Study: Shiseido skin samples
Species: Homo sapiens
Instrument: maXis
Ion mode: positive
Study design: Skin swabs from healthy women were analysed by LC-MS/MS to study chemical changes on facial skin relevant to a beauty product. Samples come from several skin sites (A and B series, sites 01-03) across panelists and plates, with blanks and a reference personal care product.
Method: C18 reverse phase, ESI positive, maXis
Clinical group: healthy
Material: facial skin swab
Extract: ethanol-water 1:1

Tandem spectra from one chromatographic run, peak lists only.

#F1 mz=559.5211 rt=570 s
240.942	120
262.906	113
264.901	133
301.900	110
308.911	250
340.872	133
342.839	120
380.814	120
382.827	195
430.832	106
438.834	105
480.795	93
484.761	93
525.931	144
557.398	102
557.481	177
557.595	95
559.522	999

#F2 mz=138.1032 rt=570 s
97.041	174
138.104	999

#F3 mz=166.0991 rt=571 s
110.070	254
122.069	364
123.092	220
124.088	525
148.082	161
166.095	999

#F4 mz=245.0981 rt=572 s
87.061	50
90.975	181
107.967	442
124.087	234
138.067	284
145.075	203
148.090	161
158.958	198
243.085	150
245.099	999

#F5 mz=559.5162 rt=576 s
115.087	113
158.966	140
222.900	116
222.968	129
240.914	246
242.926	87
262.892	93
282.289	134
308.914	113
352.875	109
381.830	145
425.033	124
450.800	140
466.869	211
479.098	162
495.012	179
557.417	185
559.521	999

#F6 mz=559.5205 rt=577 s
222.911	187
240.917	170
284.976	162
308.905	193
337.214	156
340.886	144
342.855	209
362.852	203
364.819	133
370.889	203
373.106	160
420.230	162
420.851	244
421.036	172
450.783	146
468.838	180
493.817	164
559.521	999

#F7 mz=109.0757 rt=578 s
104.611	38
109.076	999

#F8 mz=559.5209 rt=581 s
90.979	107
145.067	83
214.076	114
240.923	166
244.888	107
322.895	141
332.891	90
348.900	178
358.848	83
382.839	102
444.880	219
466.862	129
492.785	132
494.262	164
494.993	113
515.436	124
557.447	94
559.525	999

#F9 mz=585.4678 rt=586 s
152.091	141
226.943	102
268.979	83
351.279	118
378.984	75
384.833	126
395.284	128
407.846	83
412.311	98
423.817	77
433.068	117
450.312	146
486.739	96
536.835	118
538.960	91
569.371	93
582.088	64
585.466	999

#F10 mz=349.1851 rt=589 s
151.097	48
215.025	35
235.211	16
268.277	16
278.131	28
331.031	51
347.182	46
347.254	150
349.185	999

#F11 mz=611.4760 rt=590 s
165.089	116
176.065	79
344.816	114
374.038	107
378.965	144
385.798	88
402.835	117
444.770	104
474.027	58
518.729	63
520.729	81
521.782	65
526.837	98
555.519	122
567.792	65
592.337	76
595.999	71
611.480	999

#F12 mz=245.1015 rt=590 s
111.090	261
118.094	33
171.872	37
187.098	109
188.040	101
199.059	40
206.204	160
229.105	212
245.100	999

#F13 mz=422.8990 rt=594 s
216.922	270
218.919	188
222.905	999
224.898	236
226.950	445
239.143	239
240.921	929
285.072	209
308.903	339
312.894	263
313.876	312
330.887	279
340.883	215
342.853	309
354.981	276
360.850	518
376.898	415
378.904	215

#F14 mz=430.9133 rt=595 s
160.962	268
179.974	376
188.146	421
226.951	999
257.227	226
265.882	202
294.932	237
300.889	877
320.303	171
322.866	143
335.831	63
362.922	209
368.880	668
428.452	216
428.991	265
429.308	171

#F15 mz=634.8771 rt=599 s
208.931	340
214.917	999
232.924	375
250.940	506
322.146	385
390.269	479
455.489	472
492.473	416
499.255	503
531.445	389
540.631	534
550.023	440
559.431	371
569.080	340
574.741	371
586.407	357
586.740	440
606.709	357

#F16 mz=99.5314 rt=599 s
79.018	422
87.002	21
88.023	999
89.018	26
91.008	29
91.028	81
97.029	729

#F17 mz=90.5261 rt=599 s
74.978	50
79.018	655
88.023	999
89.025	50
